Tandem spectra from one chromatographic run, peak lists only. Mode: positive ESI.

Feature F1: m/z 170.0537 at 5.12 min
mass = [111.0123,153.0573,158.0763,111.1233,152.0235,98.0575,141.1215,168.0579,129.9783,147.0325,146.0265,134.0098,160.0547,116.0046,95.0451,107.8654,159.0702]
intensity = [100.0,52.3,50.8,49.2,46.9,45.4,44.6,43.1,41.5,38.5,36.2,35.4,33.8,30.8,27.7,26.1,12.3]

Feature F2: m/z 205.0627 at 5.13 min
mass = [178.9989,184.0158,193.0981,182.9816,195.0504,186.0468,194.0331,151.1815,143.1030,122.9649,160.9893,144.0130,105.0307,149.0088,98.9813,135.0568,202.1024,147.1748,149.0330,180.0165,164.1147,162.9985,146.0097,186.1119]
intensity = [100.0,89.8,83.3,82.0,80.8,75.7,75.7,74.3,73.1,69.2,69.2,68.0,66.7,66.7,61.6,61.6,61.6,60.2,60.2,57.7,56.4,55.1,48.7,46.1]

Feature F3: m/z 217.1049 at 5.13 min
mass = [217.1018,105.0338,137.0605,115.0835,202.1278,177.9816,207.0631,141.0885,123.0465,160.9934,173.0273,170.0536,153.9737,195.1286,195.0474,134.0121,202.0911,178.9985,185.0854,159.9290,204.0545,205.1181,139.0719,132.0172,215.0244,151.9966,188.0563,174.9575]
intensity = [100.0,25.2,21.3,20.8,17.8,16.6,16.1,15.9,15.6,15.4,14.9,14.7,14.2,14.2,13.9,13.0,12.2,11.7,11.7,11.5,11.5,11.5,11.2,10.3,9.5,8.6,8.1,6.4]

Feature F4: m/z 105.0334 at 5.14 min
mass = [105.0346,90.5144]
intensity = [100.0,38.1]

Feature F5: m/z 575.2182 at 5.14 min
mass = [337.1035,365.1343,454.1071,87.0562,488.2074,467.9637,510.4283,211.0402,259.1067,338.1099,528.4897,381.0550,437.2433,470.9620,479.2042,252.2054,389.0644,517.1069,397.1374,552.2950,420.1402,449.1510,463.0779,527.5029,216.9646,494.6732,476.7484,535.4598]
intensity = [100.0,46.6,36.1,35.6,33.0,31.9,31.4,30.4,30.4,30.4,29.8,29.3,29.3,28.8,28.8,27.2,27.2,27.2,26.7,26.2,25.7,25.7,25.7,25.7,25.1,25.1,24.6,24.6]

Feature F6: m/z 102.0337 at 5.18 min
mass = [88.0230,79.0174,97.0280,89.0487,100.0262,91.0249,82.0258,84.9579,84.0878,89.9930,97.0775,97.1167,88.0515,89.0205,81.0993]
intensity = [100.0,66.2,39.8,9.7,9.0,8.0,7.6,6.0,3.1,3.0,2.7,2.5,1.8,1.8,1.1]

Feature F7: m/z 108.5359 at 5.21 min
mass = [86.0297,106.0355,97.0285,92.8904]
intensity = [100.0,37.2,23.3,5.8]

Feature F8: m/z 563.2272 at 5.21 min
mass = [337.1035,338.1034,365.1348,494.4651,561.3823,508.2025,420.1400,498.4955,377.3651,511.6775,519.6778,276.8286,451.2009,501.1501,523.1644,322.2084,379.0432,509.9924,249.1016,338.1317,397.1055,482.9062,505.2666,367.0207,375.1476,498.9804,303.1143,383.0951]
intensity = [100.0,37.4,29.7,25.9,24.5,23.4,22.4,22.0,21.0,19.9,19.9,18.2,18.2,17.5,17.5,17.1,17.1,17.1,16.8,16.8,16.4,16.4,16.4,16.1,16.1,15.7,15.4,15.0]

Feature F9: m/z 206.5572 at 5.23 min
mass = [105.0320,179.0021,160.9967,125.0838,98.0043,137.0092,125.9837,143.9950,164.1171,188.0698,103.0594,189.1046,204.0544,195.0423,189.1319,190.9930,197.0076,150.0614,147.1192,167.1004,198.1926]
intensity = [100.0,32.3,31.3,28.4,27.4,26.9,25.4,25.4,25.4,25.4,24.9,24.9,21.9,20.4,19.9,17.9,17.9,14.4,13.9,11.9,5.0]

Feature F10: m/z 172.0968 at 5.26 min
mass = [172.0950,114.0895,156.0530,165.0508,111.0814,153.1533,147.0373,130.0214,108.9585,131.9281,142.0631,138.1379,155.9860,97.0991,149.9446,125.9637]
intensity = [100.0,78.5,56.3,55.7,43.7,42.4,41.1,39.9,34.8,32.9,32.3,26.6,26.6,26.0,22.8,13.9]

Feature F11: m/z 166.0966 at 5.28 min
mass = [124.0894,77.0468,125.9854,166.0955,84.9586,143.9967,107.0509,149.0675,83.9402,95.0858,126.9878,145.0215,162.0086,144.0296,145.0000,105.0341,163.0314]
intensity = [100.0,75.8,74.2,68.6,63.7,59.7,52.4,52.4,42.7,39.5,37.1,35.5,34.7,33.1,33.1,28.2,25.8]

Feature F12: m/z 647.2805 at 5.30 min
mass = [437.1935,337.1072,438.2005,457.0437,375.1555,581.3034,466.1376,127.0393,592.0712,172.0950,254.0970,498.8785,160.9867,238.0467,376.1805,455.1966,643.3667,434.0894,435.0925,602.9133,561.2695,149.0573,303.1282,431.0956,456.0156,596.8508,606.9622,612.0572]
intensity = [100.0,49.2,18.7,8.2,7.6,7.6,7.3,7.1,7.0,6.6,6.6,6.5,6.2,6.0,5.9,5.9,5.9,5.6,5.6,5.6,5.5,5.4,5.4,5.4,5.3,5.3,5.3,5.2]

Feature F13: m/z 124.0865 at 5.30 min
mass = [124.0856,124.0443,123.0862,123.0112,123.1127]
intensity = [100.0,12.6,9.0,8.8,8.6]

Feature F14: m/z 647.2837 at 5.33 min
mass = [337.1068,437.1906,567.1776,379.0435,251.0322,240.1743,338.1832,539.0637,293.2139,119.0936,262.9840,301.0515,592.1246,577.7474,586.4922,540.0336,317.2742,515.1106,555.6317,569.5381,435.0429,339.2151,315.1283,437.2726,542.6008,341.0704,489.1218,338.1174]
intensity = [100.0,55.5,11.2,11.0,10.3,10.1,10.1,10.1,9.3,9.1,9.1,8.7,8.4,8.3,7.8,7.7,7.4,7.4,7.4,7.4,7.2,7.1,7.0,7.0,7.0,6.8,6.8,6.7]

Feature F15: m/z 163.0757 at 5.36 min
mass = [163.0780,139.9831,143.9953,150.9957,84.9653,149.0621,98.9573,146.0698,87.0395,105.0349,105.8963,159.9642,108.9543]
intensity = [100.0,59.8,45.3,39.6,38.4,38.4,34.6,32.7,32.1,29.6,27.1,25.1,22.0]

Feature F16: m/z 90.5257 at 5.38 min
mass = [88.0228,79.0165,88.0459,86.9691,89.0168,79.0746,86.0168]
intensity = [100.0,50.6,18.7,5.9,4.9,3.8,3.8]

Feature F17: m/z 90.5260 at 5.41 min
mass = [79.0164,88.0228,80.0446,85.5178,90.5257,88.5241,76.5144,84.7144]
intensity = [100.0,93.1,66.1,57.4,49.6,8.7,7.8,4.3]

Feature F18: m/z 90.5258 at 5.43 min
mass = [88.0219,79.0159,90.5275,81.5206,85.6262,82.7205,79.6572]
intensity = [100.0,83.9,30.3,25.0,23.2,15.6,5.8]

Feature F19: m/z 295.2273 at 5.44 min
mass = [277.2144,161.0042,87.0802,109.1036,232.9300,247.9980,137.0952,272.1740,205.0124,184.0775,193.1365,165.0965,181.1624,81.0724,162.1338,211.0659,234.9766,200.1565,253.1373,259.2032,278.2294,224.1420,171.0998,175.1467,183.1911,163.1049,181.0822,204.0201]
intensity = [100.0,82.8,79.6,78.5,64.5,63.4,62.4,62.4,61.3,60.2,60.2,59.1,59.1,58.1,53.8,53.8,52.7,50.5,50.5,50.5,49.5,48.4,47.3,46.2,46.2,45.2,45.2,43.0]

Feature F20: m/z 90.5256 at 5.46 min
mass = [79.0183,88.0225,81.5224,89.0224,79.5189,79.4764,88.2232,90.5256]
intensity = [100.0,76.7,42.3,36.8,30.1,27.0,14.7,5.5]

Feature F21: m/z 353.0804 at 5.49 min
mass = [353.0799,251.1236,314.6590,333.1818,103.0756,160.9893,351.2221,236.0876,117.0821,241.1738,259.2155,282.0133,303.1802,331.3046,329.0900,279.2223,293.0606,351.0898,99.0859,175.1417,313.0563,349.3187,224.1959,335.2281,167.1031,242.1781,334.7114,295.0517]
intensity = [100.0,45.5,44.2,42.9,42.3,39.1,37.2,35.3,31.4,30.8,30.8,28.9,26.9,26.9,26.3,25.6,23.7,23.7,21.8,21.2,21.2,20.5,19.9,19.2,18.6,16.7,15.4,9.0]

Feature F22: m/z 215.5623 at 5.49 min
mass = [105.0324,160.9920,193.1065,197.0130,179.0017,191.0481,195.0453,107.0370,135.1192,158.0838,213.8308,121.0653,106.0376,189.1129,199.0081,137.0907,111.0814,191.9643,99.0286,179.0256,179.8218,204.7566]
intensity = [100.0,55.6,32.6,32.2,30.6,28.1,28.1,26.0,25.5,22.4,21.9,20.9,18.9,16.3,16.3,15.8,13.3,12.8,9.2,9.2,7.7,3.1]

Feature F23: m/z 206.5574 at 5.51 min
mass = [105.0335,195.0488,197.0149,178.9998,204.0538,160.9919,106.0367,161.9939,196.0553,149.1373,186.0440,122.1329,109.0975,177.0385,148.0879,163.0234,176.1033,189.1593,204.9671,180.0031,85.8804,178.8712,173.9438,118.9959,194.9730]
intensity = [100.0,44.3,27.1,25.1,20.8,19.8,17.1,7.2,5.8,5.7,5.6,5.5,4.6,4.6,4.2,4.2,4.2,4.2,3.9,3.9,3.8,3.8,3.6,3.5,3.5]

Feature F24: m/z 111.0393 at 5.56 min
mass = [87.0036,96.0095,79.0233,88.0247,97.0279,109.0373,87.8650,97.8606,100.0082]
intensity = [100.0,87.3,79.3,61.9,46.0,41.3,35.7,28.6,13.5]

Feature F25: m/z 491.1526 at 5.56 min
mass = [334.0971,475.1179,335.1022,336.0920,149.0594,346.1743,324.6504,335.6756,179.0051,373.2168,266.1495,326.6595,252.7927,285.0496,447.1345,461.1071,160.9941,172.0922,353.0740,401.0890,152.0676,332.0103,177.1681,409.9651,267.0574,273.0764,106.0334,323.0403]
intensity = [100.0,43.0,35.0,32.5,31.9,22.8,21.1,20.2,19.1,19.1,18.2,17.7,16.8,16.2,16.2,15.7,14.5,14.5,14.5,14.5,14.0,14.0,13.7,13.7,13.4,13.4,13.1,13.1]

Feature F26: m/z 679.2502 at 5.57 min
mass = [365.1341,337.1046,366.1411,338.1084,573.5967,619.2245,300.8649,470.0430,363.1230,244.9549,489.1696,619.0464,339.2147,448.6704,451.0403,565.1097,316.2724,340.1270,525.1761,334.8238,389.0798,391.0942,616.6644,416.0623,249.0450,485.0711,285.0528,461.0987]
intensity = [100.0,36.1,19.5,12.1,3.9,3.9,3.4,3.4,3.2,3.1,3.1,3.1,3.0,2.9,2.9,2.9,2.7,2.7,2.7,2.7,2.7,2.7,2.7,2.6,2.6,2.6,2.5,2.5]

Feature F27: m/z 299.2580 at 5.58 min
mass = [225.1821,263.2384,299.2551,179.1930,155.1477,95.0923,104.0740,117.0906,281.2022,166.1406,246.2281,121.1023,247.1223,179.1531,265.1289,109.0996,161.1329,179.0014,123.1214,136.8858,165.9715,280.1464,197.1946,198.1282,237.2190,107.0863,285.0695,125.1349]
intensity = [100.0,99.1,85.1,83.3,79.8,79.0,75.4,71.9,62.3,59.7,57.9,57.0,57.0,56.2,53.5,52.6,52.6,52.6,51.8,51.8,51.8,51.8,50.9,50.9,46.5,45.6,45.6,44.7]

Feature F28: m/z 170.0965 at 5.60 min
mass = [170.0966,161.0500,133.0339,151.1498,129.0078,162.0684,92.0455,130.0056,105.0307,151.0398,128.9807,118.9722]
intensity = [100.0,17.1,15.8,15.3,13.8,13.5,11.7,10.9,9.9,9.9,9.4,7.8]

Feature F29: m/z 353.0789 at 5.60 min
mass = [351.2207,148.0711,334.3007,272.1090,333.7738,335.1847,280.8828,221.1196,320.2526,149.0598,291.1240,331.2940,339.9626,351.3359,294.2806,189.9150,241.1737,294.1374,313.0565,332.2174,351.1682,285.0734,333.1966,255.8179,337.3211,323.2661,254.9251,338.9114]
intensity = [100.0,90.3,78.5,67.7,65.6,61.3,59.1,58.1,55.9,52.7,51.6,50.5,49.5,48.4,45.2,43.0,41.9,37.6,37.6,34.4,34.4,29.0,24.7,23.7,21.5,18.3,15.1,10.8]

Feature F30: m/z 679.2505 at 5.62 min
mass = [365.1363,337.1055,366.1384,338.1089,268.2073,258.0935,620.2422,426.1178,172.0978,202.0631,399.0896,366.1926,416.0591,160.9956,367.1473,369.3102,339.1311,512.2857,209.1213,520.2000,561.5576,364.1019,510.1370,547.2982,639.3546,370.1933,165.0816,250.1449]
intensity = [100.0,76.1,25.7,20.3,5.5,5.0,5.0,4.9,4.9,4.9,4.8,4.7,4.6,4.2,4.2,4.2,4.0,3.8,3.7,3.7,3.5,3.5,3.5,3.3,3.3,3.2,3.1,3.1]

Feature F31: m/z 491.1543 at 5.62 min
mass = [334.0967,475.1034,149.0608,105.0339,335.1015,160.9911,389.0923,371.0835,372.0931,475.1385,221.9572,269.1882,345.0897,476.1173,351.2056,215.0597,235.2577,337.1184,391.0479,219.1492,250.0467,119.0872,381.1447,205.0158,128.0814,150.0609,397.0943,249.0385]
intensity = [100.0,13.9,11.8,9.5,8.4,8.3,8.3,7.7,6.3,5.7,4.5,4.5,4.5,4.5,4.4,4.3,4.2,4.2,4.1,3.9,3.8,3.7,3.7,3.6,3.5,3.5,3.5,3.4]

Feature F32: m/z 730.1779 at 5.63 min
mass = [434.0769,416.0656,407.0581,435.0767,523.6884,434.1604,662.2129,109.0998,237.0726,417.0787,352.1638,363.1465,337.0973,506.1125,345.0626,728.3328,399.0856,418.0852,553.1043,417.1209,445.2457,475.1051,576.0193,233.0702,409.0528,459.0654,437.1400,414.8961]
intensity = [100.0,78.1,24.2,21.6,20.1,19.1,18.3,18.1,17.1,16.8,15.8,15.8,15.5,15.5,14.8,14.8,14.5,14.5,14.2,13.7,13.7,13.5,13.2,13.0,13.0,12.5,12.2,12.0]

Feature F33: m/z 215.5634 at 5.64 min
mass = [105.0333,197.0163,213.1571,160.9913,204.1399,175.0761,175.0287,97.1031,146.0243,183.0974,179.0014,134.0192,123.1437,153.1264,204.0604,194.0250,199.0419,194.1053,213.0874,151.9404,108.0846,151.0863,195.1815,105.8576,207.0105,103.8523,200.2499,119.1132]
intensity = [100.0,90.1,75.2,69.3,64.4,63.4,62.4,61.4,60.4,59.4,58.4,57.4,54.4,54.4,53.5,50.5,48.5,47.5,46.5,44.6,43.6,31.7,31.7,30.7,30.7,27.7,27.7,26.7]

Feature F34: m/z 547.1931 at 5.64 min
mass = [337.1067,338.1063,232.7758,233.0766,337.1730,390.0419,337.9751,525.9885,245.0705,389.0531,512.6772,208.9775,545.3312,388.3058,391.1422,458.3074,399.0736,234.9193,285.0701,233.1127,312.1567,454.1118,391.1893,151.0399,332.0762,408.0557,394.1165,343.0932]
intensity = [100.0,39.8,17.7,17.3,16.2,15.1,14.4,14.2,13.6,13.6,13.6,13.1,12.7,12.0,12.0,11.6,11.4,11.2,11.2,10.7,10.7,10.7,10.5,10.3,10.3,10.1,9.8,9.6]

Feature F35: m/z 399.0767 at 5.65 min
mass = [399.0734,380.2912,325.1743,397.3319,340.0837,343.7195,295.6841,267.0591,355.1437,160.9869,268.9501,344.0526,376.6554,379.3177,149.0574,283.0863,358.0797,332.6851,357.1248,359.1791,236.1306,150.0592,296.2108,337.1036,359.2507,396.3576,302.9209,387.8971]
intensity = [100.0,38.8,36.0,35.4,34.8,34.3,33.2,30.3,30.3,29.8,29.8,29.8,29.8,29.2,28.7,28.7,28.7,27.5,27.0,27.0,26.4,25.9,25.9,25.9,25.9,25.9,25.3,25.3]

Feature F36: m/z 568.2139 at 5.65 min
mass = [337.1053,254.0979,172.1005,338.1049,497.1930,213.0874,505.3076,519.4882,229.0688,336.8834,461.1124,555.7961,399.1014,490.5786,251.1071,338.1343,255.1093,329.1516,336.9415,260.8894,566.6289,315.1285,408.0521,337.3065,565.9855,253.0114,268.9729,522.1153]
intensity = [100.0,22.3,20.9,14.2,13.8,13.6,13.6,13.1,12.7,12.7,12.5,12.3,11.9,11.9,11.7,11.7,11.5,11.5,11.3,11.1,11.1,10.2,10.2,10.0,9.8,9.6,9.6,9.6]

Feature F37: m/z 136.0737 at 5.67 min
mass = [136.0733,133.5500,101.6816,103.5243]
intensity = [100.0,35.8,25.5,22.6]

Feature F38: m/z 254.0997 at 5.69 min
mass = [254.1034,172.0970,218.0291,188.9818,232.0004,207.1368,87.0443,230.0929,139.1071,97.0658,195.1148,175.0392,213.0205,105.0327,194.0764,217.0585,251.9971,151.0984,154.0108,170.9598,230.0085,186.1120,97.9887,239.1617,211.9859,242.1225,196.1799,99.0543]
intensity = [100.0,56.9,22.2,19.9,19.9,18.9,18.5,17.6,17.2,16.9,16.9,16.6,16.6,15.9,15.9,15.6,15.2,14.2,14.2,13.9,13.2,12.9,12.2,12.2,10.6,10.3,7.9,6.6]

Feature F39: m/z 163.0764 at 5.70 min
mass = [105.0350,139.9855,163.0774,108.0907,88.0786,139.0368,98.9811,135.0360,150.9763,89.0582,84.9617,121.9771,147.8800,140.8336,140.0655]
intensity = [100.0,71.8,61.1,56.5,55.7,48.9,38.2,37.4,32.8,27.5,26.7,26.0,13.7,7.6,6.9]

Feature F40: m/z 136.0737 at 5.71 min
mass = [136.0754,127.0460,119.0719,95.0858,90.9329,117.0369,114.0896,121.9814]
intensity = [100.0,28.9,19.7,18.1,17.3,17.3,16.1,12.9]

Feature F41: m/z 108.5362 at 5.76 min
mass = [98.5122,104.7414,96.0089,87.0024,95.5089,97.5089,97.0324]
intensity = [100.0,39.7,34.4,26.5,25.8,25.8,7.3]

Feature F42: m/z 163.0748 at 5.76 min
mass = [163.0735,107.0616,115.0451,142.0614,101.9804,121.9791,103.0452,139.9807,144.9856,84.9597,105.0367]
intensity = [100.0,34.9,34.9,33.1,32.5,28.3,27.1,24.7,24.7,21.7,8.4]

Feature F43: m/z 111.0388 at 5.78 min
mass = [88.0229,87.0042,97.0289,89.0036,108.0409,96.0089,99.0107,79.8757,88.0682,108.9854,107.0554,96.0225,107.8860]
intensity = [100.0,81.0,59.1,44.5,40.9,38.7,36.5,32.1,30.7,16.8,13.9,13.1,10.2]

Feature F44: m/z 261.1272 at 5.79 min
mass = [261.1303,118.9481,162.9932,200.0695,202.0400,239.9953,189.0553,208.1358,221.1577,75.9571,156.9657,214.0371,217.0728,184.0992,223.1223,259.2889,232.0782,244.1154,203.0303,226.9668]
intensity = [100.0,21.3,17.6,17.6,14.7,14.7,14.4,13.9,13.9,13.6,11.8,11.8,11.8,11.5,11.5,11.5,10.5,8.1,7.1,6.3]

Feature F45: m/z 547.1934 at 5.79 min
mass = [337.1037,233.0815,505.6552,498.1589,445.8406,544.2687,479.2169,455.2004,299.9242,335.9343,507.1674,527.4874,526.9865,525.9874,307.9691,149.0572,499.0468,389.0484,201.1001,233.1243,372.1498,192.8798,301.0615,334.2093,338.1974,474.8571,503.1279,421.1714]
intensity = [100.0,18.2,18.0,15.6,15.0,13.5,13.2,12.6,11.9,11.9,11.9,11.9,11.7,11.5,11.3,11.1,11.1,10.8,10.6,10.6,10.4,10.0,10.0,10.0,10.0,10.0,10.0,9.8]

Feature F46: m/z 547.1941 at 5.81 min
mass = [337.1053,338.1034,338.1301,173.1059,212.0698,231.1315,540.1077,459.5126,481.2015,527.4439,293.1970,403.2307,157.0507,196.1242,271.0866,337.0180,105.9701,503.3072,160.9919,488.3044,500.1497,500.5411,243.0980,246.1610,371.0721,233.0775,418.0850,487.0487]
intensity = [100.0,54.0,28.9,27.5,25.1,24.4,23.3,21.6,21.3,21.3,20.9,20.6,19.9,19.9,19.9,19.9,19.5,19.5,18.8,18.8,18.5,18.5,18.1,18.1,18.1,17.8,17.8,17.8]

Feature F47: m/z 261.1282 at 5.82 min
mass = [261.1317,211.0057,235.9961,243.0515,176.0692,216.9736,152.1169,227.1319,201.0525,186.1175,239.9002,127.8452,221.0043,244.1562,169.0906,211.0606,162.0076,150.0616,160.9843,232.0695,231.1043,204.0802,222.0015,182.9279,222.1200,233.1186]
intensity = [100.0,31.1,28.9,28.9,27.7,26.8,25.1,23.8,23.0,22.1,22.1,21.7,21.7,20.8,18.7,18.3,15.7,14.5,14.0,14.0,12.8,10.6,8.9,8.1,6.8,2.1]

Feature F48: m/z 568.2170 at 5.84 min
mass = [337.1034,338.1090,331.3301,545.6711,247.0883,412.0819,159.1255,253.1410,457.0355,178.9751,548.1494,365.1533,488.2560,330.0213,255.1028,521.6427,510.1321,337.0399,398.1882,565.2969,436.0803,510.2579,222.1585,172.0977,238.1144,252.1297,522.1151,523.0513]
intensity = [100.0,33.2,19.3,18.5,17.6,17.6,16.8,16.5,16.2,15.9,15.9,15.1,15.1,14.8,14.2,13.6,13.4,13.1,12.8,12.8,12.5,12.5,12.2,11.9,11.9,11.9,11.9,11.9]

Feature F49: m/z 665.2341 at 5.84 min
mass = [351.1177,337.1058,338.1126,352.1272,409.0940,505.0750,626.1512,621.4041,559.1992,472.0243,502.4734,292.0372,349.1497,383.1461,365.1266,427.1092,637.0437,249.0893,408.9882,665.2364,451.1338,331.2179,397.9701,433.1706,507.2264,342.1840,565.3090,604.3645]
intensity = [100.0,23.2,19.1,18.1,16.2,13.8,12.8,12.6,12.3,11.8,11.4,11.1,11.1,11.1,10.9,10.9,10.9,10.6,10.6,10.6,10.4,10.1,10.1,10.1,10.1,9.9,9.9,9.9]

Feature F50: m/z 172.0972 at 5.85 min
mass = [172.1002,132.0125,95.0838,170.0560,148.0273,109.9526,150.0126,84.9579,104.0061,130.9388,149.9420,153.9736,114.0895]
intensity = [100.0,59.3,49.3,49.3,47.9,37.9,36.4,35.0,31.4,27.1,22.1,20.0,17.1]

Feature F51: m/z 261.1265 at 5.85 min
mass = [261.1286,113.0661,150.1052,184.0986,242.8837,161.9896,160.9891,246.0950,259.2697,151.8935,228.1604,162.0149,143.9961,240.0877,221.0069,121.0957,194.9423,116.0709,243.1007,242.8280]
intensity = [100.0,28.7,28.3,26.3,24.2,22.9,21.5,19.1,19.1,18.1,16.0,15.4,15.0,15.0,14.3,11.6,11.6,10.6,10.6,9.9]

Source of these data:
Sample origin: Homo sapiens
Instrument: maXis (Bruker Daltonics maXis series)
Preparation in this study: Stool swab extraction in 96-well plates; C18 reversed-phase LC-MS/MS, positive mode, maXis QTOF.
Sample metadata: material: human stool
Data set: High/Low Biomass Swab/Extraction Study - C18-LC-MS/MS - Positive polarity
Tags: HighBiomass, LowBiomass
